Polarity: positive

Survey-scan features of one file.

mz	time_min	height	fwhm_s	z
631.349	3.66	5.5e3	3	-
768.254	3.66	5.3e3	3	3
331.202	3.66	5.0e3	3	1
921.703	3.66	4.7e3	3	1
922.303	3.66	4.2e3	3	-
731.459	3.66	4.1e3	3	2
631.147	3.66	4.0e3	2	-
753.471	3.68	4.5e3	3	2
508.327	3.68	3.9e3	3	3
884.682	3.68	2.8e4	3	-
737.402	3.68	2.6e4	3	-
884.479	3.68	2.3e4	2	1
737.236	3.68	2.1e4	3	3
885.084	3.68	1.5e4	3	-
737.736	3.68	1.4e4	3	-
884.279	3.68	9.1e3	3	1
737.065	3.68	8.2e3	3	1
892.268	3.68	5.4e3	3	-
892.470	3.68	4.5e3	3	-
884.878	3.69	2.3e4	3	-
257.979	3.69	7.3e3	8	-
892.075	3.69	4.1e3	2	-
835.616	3.69	4.4e3	3	-
743.556	3.69	4.2e3	2	3
836.015	3.69	4.0e3	3	-
416.350	3.70	1.1e4	3	1
696.684	3.70	5.0e3	3	-
696.513	3.70	4.2e3	3	3
112.978	3.71	1.3e4	218	-
835.814	3.71	4.6e3	3	-
282.907	3.71	4.0e3	5	-
537.675	3.72	4.8e3	2	3
797.497	3.72	3.9e3	2	2
769.925	3.73	4.4e3	2	3
814.837	3.73	4.3e3	3	-
815.040	3.73	4.1e3	2	-
660.226	3.74	6.4e3	3	-
660.367	3.74	6.3e3	3	-
770.098	3.74	5.7e3	2	-
552.352	3.74	4.9e3	3	3
